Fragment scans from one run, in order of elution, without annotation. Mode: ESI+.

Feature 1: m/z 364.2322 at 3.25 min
104.9919 11
185.0416 56
193.1303 14
194.1149 10
200.0651 4
203.0524 100
217.0812 9
251.0465 3
277.1768 3
282.0812 4
307.1499 8
308.1127 4
347.1817 5

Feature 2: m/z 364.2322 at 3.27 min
185.0057 89
193.1388 26
194.1930 9
202.9686 100
217.0081 31
244.0588 7
247.0876 8
249.1884 7
251.1469 15
265.1584 14
276.1541 15
277.2534 17
280.1314 7
280.9206 12
282.1337 46
283.0347 53
290.3343 8
299.2419 24
301.1742 25
304.2591 9
305.1733 22
307.0811 46
308.1911 14
319.2396 12
333.2207 10
334.3093 9
346.1839 33
347.3244 24

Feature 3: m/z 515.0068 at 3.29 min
104.9919 32
186.9951 100
268.9981 48

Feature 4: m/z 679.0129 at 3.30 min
104.9918 11
186.9950 46
268.9980 100

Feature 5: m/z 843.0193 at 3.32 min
515.1331 23
597.0640 5
677.3265 3
678.4514 11
679.0945 100
761.0551 47
785.0455 7
799.1248 3

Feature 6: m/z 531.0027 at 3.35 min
337.2213 4
449.1477 4
471.3736 5
473.0122 100
487.0702 67

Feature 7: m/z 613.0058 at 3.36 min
237.0726 7
309.1332 6
311.2047 8
355.8675 8
357.0682 10
358.0945 9
369.2587 4
415.2598 3
454.1799 5
455.2668 3
471.3939 6
481.1199 7
511.2435 4
524.1453 5
531.2694 100
539.4533 12
553.0113 5
555.0397 47
568.3501 7
569.0132 28
575.0947 6
575.8506 4
577.3499 4
581.3474 5
584.0168 6
595.7390 4
598.7498 12
605.1094 7

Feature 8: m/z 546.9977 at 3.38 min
171.1930 4
230.0718 4
240.0287 5
249.2005 5
271.2628 6
335.2353 6
383.2047 3
423.3216 9
437.3725 4
445.2433 5
461.9917 4
465.3191 3
475.3215 4
487.4232 18
489.0207 100
501.0056 4
503.0489 55
511.4193 11
515.4026 4
518.1744 3
523.7587 4
529.1175 13
532.8997 6
537.8959 3
538.9225 10
541.6586 14

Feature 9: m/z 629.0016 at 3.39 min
175.0346 66
236.8476 17
311.2370 17
325.2740 23
327.3591 51
393.2514 16
404.3013 28
446.9659 17
455.3650 20
457.4919 29
479.3830 25
531.4395 26
544.0940 16
544.9407 29
546.9420 63
548.4998 18
553.0139 19
559.7701 23
567.0452 19
571.0536 42
574.9713 17
584.5012 97
586.0491 36
596.8681 100
597.6964 37
598.5408 50
611.4664 67
620.0543 73

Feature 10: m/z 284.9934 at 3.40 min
114.0204 30
123.0415 81
132.9485 24
139.0959 26
164.9211 60
179.9738 29
197.0777 100
211.0934 97

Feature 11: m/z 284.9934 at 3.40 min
91.0961 4
98.9739 5
112.0204 5
122.9989 27
137.0279 36
138.0995 4
148.9297 6
151.0055 7
167.1267 4
169.1295 9
181.0196 11
187.0342 8
197.0977 57
203.1425 4
211.0687 100
212.2572 6
222.1091 12
225.1995 16
227.0346 10
239.2258 26
240.8976 17
244.1160 5
249.2424 28
252.0838 7
253.2576 14
258.2501 8
267.1443 83
268.3071 43

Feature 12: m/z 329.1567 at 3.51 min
135.0740 4
137.0796 11
165.0142 4
174.9547 15
177.0155 5
182.9742 6
195.0943 15
205.0436 5
209.0966 8
213.0584 6
217.0150 4
237.3001 3
245.0503 8
246.9412 5
250.9573 55
252.8648 100
255.0868 30
269.0962 13
271.2809 5
281.1688 3
284.2727 22
302.9229 4
311.1091 6

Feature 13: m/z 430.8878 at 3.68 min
208.9319 10
210.8601 10
318.9342 53
320.8889 100
321.9040 5
341.0891 4
342.3022 4
343.0466 8
375.2476 10
385.0891 8
413.1032 18

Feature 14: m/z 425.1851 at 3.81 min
254.1256 3
367.1119 100
407.3306 15
408.1643 3
416.2598 4
416.9964 7

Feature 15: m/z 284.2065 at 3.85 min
89.0661 7
90.0378 4
133.0161 10
133.9850 8
177.0513 7
178.0733 14
195.1856 3
196.0910 4
239.1288 100
240.1404 5
249.2880 3
266.1772 10
267.2016 18

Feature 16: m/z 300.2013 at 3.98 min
113.0236 4
128.9067 4
140.0081 6
152.1700 4
172.1519 6
175.9080 8
178.1446 4
196.0605 7
202.9689 13
216.1096 15
221.1378 5
237.2696 10
240.1771 5
254.2155 13
255.1246 15
257.3102 19
258.1877 4
259.2830 8
262.1603 4
264.2250 21
266.2728 5
268.1766 7
269.2560 10
272.2123 4
282.2823 60
283.2815 100
284.1579 6
285.1703 5

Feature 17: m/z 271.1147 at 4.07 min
74.0736 11
83.0474 5
101.0344 4
112.9861 10
123.0492 13
124.9651 8
136.9724 19
138.0266 3
139.0319 36
140.0435 6
156.0950 19
167.2119 3
169.0402 6
171.0290 8
179.0816 4
181.1134 12
183.0362 12
197.0658 100
211.0334 8
213.0641 4
215.1238 5
225.1151 69
235.2095 8
239.0625 8
253.1206 36
254.1974 22

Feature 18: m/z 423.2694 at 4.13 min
132.9491 7
153.1255 13
157.1584 21
180.0413 7
217.0519 10
223.1246 12
236.2593 9
275.2483 7
279.1225 7
287.1870 7
293.2161 11
294.2077 8
302.2669 8
323.2650 10
326.9361 11
329.2897 9
342.2473 8
347.3197 42
349.2327 13
360.3300 16
365.3200 37
388.3239 19
391.4321 7
405.3747 68
406.2043 24
414.8074 13
415.5096 12
423.2747 100

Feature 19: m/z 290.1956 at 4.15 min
159.1083 4
168.9850 6
170.1220 5
185.1688 5
227.1671 10
231.0375 3
237.1225 3
245.1865 8
255.1717 13
272.1223 16
273.1199 100

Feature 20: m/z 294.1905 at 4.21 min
97.0702 3
100.9758 14
123.1282 13
130.9787 7
141.0518 3
170.1709 8
181.1667 12
182.1140 4
184.1991 7
220.2234 6
224.1631 3
231.1252 28
236.1947 11
237.1253 4
238.2046 3
241.2260 7
252.2147 3
259.2978 17
276.2413 93
277.2215 100
278.2940 3

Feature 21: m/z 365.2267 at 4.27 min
156.1334 4
174.0947 100
232.1624 3
302.3246 4
305.2273 5
347.2561 20
348.2109 7

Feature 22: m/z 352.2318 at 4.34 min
94.9765 5
96.9717 21
99.0600 9
100.9873 14
111.0563 14
112.9997 46
115.0977 2
123.0462 6
125.0792 2
131.0027 6
137.1125 2
141.0493 4
154.9425 2
171.0842 7
179.0782 3
231.0559 3
255.1120 8
271.2075 3
278.1786 7
289.0953 60
294.1391 3
307.2148 4
320.1291 2
334.1769 48
335.2682 4
352.2281 100

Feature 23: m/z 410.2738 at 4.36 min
97.0658 18
99.0650 13
100.9792 25
111.0615 16
122.9849 46
139.1389 8
141.0044 34
157.1350 10
159.0536 15
165.1016 11
171.1546 16
177.2290 18
179.1825 12
181.1634 16
195.1270 9
229.2288 8
255.2578 10
263.2568 10
295.2664 32
313.2376 32
329.1695 67
346.2388 14
347.2523 94
351.3136 20
352.2990 19
365.2704 20
392.3005 100
393.2874 30

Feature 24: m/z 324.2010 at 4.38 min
140.1414 60
157.8799 51
175.0770 52
184.8983 61
185.0070 54
218.0306 57
229.8286 83
237.1058 73
289.1818 100
306.2326 59

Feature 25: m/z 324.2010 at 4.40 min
123.0212 4
137.1087 10
179.1558 4
183.1042 4
192.1319 7
193.0393 16
207.1128 7
208.1476 10
209.2113 4
210.1164 10
225.0488 6
237.1308 6
249.2909 10
251.1794 13
253.0229 4
264.2075 6
265.2088 8
266.2262 4
278.2081 8
279.2269 16
288.2119 15
289.1800 25
290.2211 21
292.2925 6
293.2828 9
306.3299 100
307.2007 66
308.2261 13

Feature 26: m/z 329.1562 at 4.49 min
122.9018 9
137.0553 15
137.9937 4
139.0400 10
165.0217 3
174.9273 3
181.0274 15
182.9922 23
195.0113 16
197.0186 62
211.0984 6
237.1128 4
239.1021 6
251.0421 10
252.9375 19
255.0710 100
269.1375 26
311.1862 14

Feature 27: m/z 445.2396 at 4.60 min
122.9132 8
136.9440 16
138.9900 4
181.0747 21
183.1437 4
193.1395 4
195.0045 59
197.0422 4
237.1187 9
239.1034 18
253.0804 74
255.1394 16
295.1607 3
307.1703 3
311.1516 33
313.1797 53
325.3079 5
327.2990 6
353.2132 6
367.4258 3
371.2437 100
385.3036 44
387.2279 6
427.1842 10
428.4844 8
429.1942 75
437.0625 6

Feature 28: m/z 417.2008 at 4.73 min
128.9133 18
169.1003 40
209.0285 16
210.2371 22
265.1705 23
269.2510 45
271.1281 23
273.1856 34
286.0967 29
293.2546 25
297.2065 24
301.1096 21
320.3389 37
329.1870 80
332.2559 42
333.1818 22
349.0113 18
359.1942 67
369.2690 43
372.1119 100
373.2368 26
376.7677 39
382.3391 20
383.2500 21
389.2940 27
399.2396 71
400.3780 48
409.3781 25

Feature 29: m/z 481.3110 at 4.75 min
115.0376 8
121.0172 6
122.9192 21
137.1430 4
139.0729 5
155.0254 5
157.0465 39
181.0731 9
215.1843 9
267.1926 5
309.2650 7
369.1680 43
370.2915 6
371.2339 7
387.1272 53
392.9291 5
396.9861 5
399.1424 6
405.2357 100
421.2674 18
422.3473 6
423.2758 77
436.1582 10
437.3548 14
445.4554 9
463.3250 35
464.2368 12
472.4287 16

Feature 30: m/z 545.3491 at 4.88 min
255.2102 23
267.0072 8
293.1908 9
301.3424 10
304.2147 10
311.0885 25
313.1953 19
325.0820 10
385.3306 8
407.9799 9
423.1505 13
425.1888 13
429.2708 11
437.5070 9
448.2859 14
449.2755 9
460.3925 23
461.2269 9
471.3261 11
483.0785 9
485.4492 27
498.2051 22
501.2493 9
510.2161 19
513.1950 11
527.7004 100
528.3683 78
536.7383 55

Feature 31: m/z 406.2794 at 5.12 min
225.0532 8
276.1288 4
304.0846 100
305.1830 7
309.1942 9
322.1830 5
325.2218 24
343.1814 44
348.1854 4
361.1917 29
388.2617 15
389.1376 7

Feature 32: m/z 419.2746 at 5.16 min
85.0639 12
122.1043 11
127.1257 26
128.9525 19
166.9443 14
170.0482 11
181.1299 17
184.0985 11
253.1721 11
258.1178 15
275.1069 100
292.1203 13
293.1351 16
308.3728 16
313.1959 19
316.3298 18
320.1917 19
334.4129 37
345.2050 26
346.1602 12
359.1952 23
361.2961 25
374.2595 97
375.1799 19
377.0723 13
384.1118 11
396.6856 11
401.2466 94

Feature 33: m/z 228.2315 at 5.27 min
109.0610 4
151.1768 3
175.0889 31
192.1292 7
193.1318 59
210.1951 27
211.1074 100

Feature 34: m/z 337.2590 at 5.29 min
91.0537 5
292.2016 100
337.2546 17

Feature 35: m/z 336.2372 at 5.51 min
99.1083 1
113.1428 1
123.1236 2
124.9135 1
138.1654 1
172.9991 1
205.1386 1
213.1266 1
235.1725 1
249.0598 1
254.1691 2
259.0994 1
262.2601 6
273.1663 9
278.1703 2
279.1941 2
318.3231 23
319.2549 5
336.2422 100

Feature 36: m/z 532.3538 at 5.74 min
319.1079 4
375.1712 100
431.2335 84
487.2960 29
532.3536 4

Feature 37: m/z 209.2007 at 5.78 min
106.0848 5
107.0946 4
111.0427 3
113.1117 5
123.0069 46
127.1172 4
133.0691 5
135.0703 13
137.0618 5
139.1114 4
148.9921 58
151.1459 16
153.0576 6
163.1587 11
165.1305 5
167.0569 10
173.0682 8
181.1777 11
191.0797 100
192.0824 16

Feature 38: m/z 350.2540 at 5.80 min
113.0835 5
123.0719 6
157.0288 5
207.1337 8
209.0245 8
212.1121 6
220.1262 7
222.0875 13
224.1227 22
235.0702 5
250.1193 13
251.1850 12
263.1575 5
266.2009 9
273.2344 7
276.2194 20
279.1585 10
287.1124 15
292.1982 100
293.1116 13
294.2611 9
304.2010 17
305.2350 20
314.1531 9
315.2327 7
332.2577 80
333.2847 31
334.3566 9

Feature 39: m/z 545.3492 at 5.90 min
181.1406 23
228.2325 15
253.2885 15
255.0828 15
295.2063 13
320.9792 20
340.3375 17
355.2707 12
369.3092 16
417.2969 11
421.2542 12
429.2896 19
469.2418 12
471.3900 18
484.3496 28
485.3876 59
486.3085 15
487.3005 17
499.3701 19
501.3492 21
510.3731 18
513.4258 13
514.9802 12
525.8646 21
527.0798 100
527.8425 71
528.5087 28
536.8564 14

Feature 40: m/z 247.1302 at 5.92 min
109.1129 4
113.0733 4
123.0681 8
124.0323 13
125.0648 23
127.0182 5
135.0792 28
137.0354 4
149.0706 39
151.0713 15
159.1130 7
161.0713 5
163.1343 16
165.0444 3
173.0096 8
174.0961 3
175.0988 7
177.0181 10
187.1405 13
189.0955 26
190.9585 35
201.0816 39
203.1457 12
205.1429 20
217.1352 6
219.1332 87
229.0581 100
230.1348 5

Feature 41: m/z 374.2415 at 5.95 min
263.0919 4
290.2123 3
291.2302 5
293.2542 3
311.1639 9
318.2535 3
319.1090 100
329.2609 13
339.2055 5
356.2497 12
357.3456 9

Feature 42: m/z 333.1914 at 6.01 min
249.0717 7
251.1341 4
315.1434 100
316.1745 13
333.1952 99

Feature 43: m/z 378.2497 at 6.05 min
277.1534 6
292.2016 34
304.2031 4
332.2330 8
360.2275 100

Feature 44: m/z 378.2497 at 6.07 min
209.2255 5
262.1385 3
292.1485 100
292.8877 5
304.2343 4
315.2632 3
322.3011 5
333.3409 4
360.2679 61
361.1377 32

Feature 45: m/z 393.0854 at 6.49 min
292.1992 15
293.2294 42
337.0888 100
338.1525 4
348.3057 28
375.3423 3

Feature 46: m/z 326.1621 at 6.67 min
166.1847 3
170.0159 3
175.0564 3
187.9988 3
207.1425 6
208.1623 5
209.1956 4
210.1272 3
219.1261 26
220.1207 3
226.1813 5
243.1196 29
244.0705 10
251.0312 38
252.1265 9
256.1763 3
266.1150 5
267.0937 9
278.2749 3
281.2990 12
282.1602 3
290.3041 25
291.2555 8
294.2213 3
298.2829 6
308.2164 100
309.1755 64
311.1901 3

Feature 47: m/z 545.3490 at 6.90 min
125.0302 14
237.1577 18
249.2576 14
281.0830 14
295.2234 14
326.2320 14
341.2731 15
363.1081 14
399.2827 16
415.3083 11
425.3237 21
429.3642 31
453.2862 24
455.4032 12
457.3785 21
460.2443 25
461.0540 13
461.9294 11
471.3326 26
473.0093 13
485.3156 55
492.5992 11
501.0615 26
503.3479 16
516.2085 19
517.1911 11
527.2093 100
528.3013 84

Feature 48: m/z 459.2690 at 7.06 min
215.0482 7
223.1214 7
287.0647 15
293.2628 8
296.3047 11
309.2534 5
327.1494 7
338.9714 7
358.1223 7
360.2874 33
371.2308 8
373.1266 28
374.1357 19
375.0434 9
377.3563 16
397.2842 14
399.0776 11
401.3784 10
403.2789 100
413.3729 9
414.0756 8
415.0334 12
417.7689 7
424.3384 6
427.2678 6
441.2104 56
442.1516 24
450.6844 17

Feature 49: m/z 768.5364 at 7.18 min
317.2777 32
361.2821 41
368.1709 23
377.3333 45
391.3810 22
393.2882 56
406.0244 19
427.5215 21
463.2787 26
465.2184 53
510.3964 24
534.1933 57
541.4893 28
543.2909 26
550.4467 64
555.7971 25
613.7745 24
670.5494 55
706.8773 23
708.5455 42
709.6683 50
719.2636 48
724.4128 46
725.2066 49
737.4737 23
750.3506 77
751.3766 100
756.3547 61

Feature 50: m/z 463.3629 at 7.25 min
376.3117 100
377.3517 3
405.4099 3
445.4305 10
446.2338 11

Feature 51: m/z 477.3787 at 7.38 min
102.0577 100
376.3040 38
377.2890 13
378.3404 31
418.4485 3
432.2787 3
459.3005 14
460.4259 7

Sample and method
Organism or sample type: Homo sapiens
Instrument: LTQ Orbitrap Velos
Study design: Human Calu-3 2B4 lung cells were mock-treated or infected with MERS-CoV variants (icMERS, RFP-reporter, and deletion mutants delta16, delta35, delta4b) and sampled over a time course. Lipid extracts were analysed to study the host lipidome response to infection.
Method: lipidomics, positive mode
Time: 24 hours
Treatment: MERS-CoV expressing RFP infection
Material: Calu-3 2B4 cells
Study: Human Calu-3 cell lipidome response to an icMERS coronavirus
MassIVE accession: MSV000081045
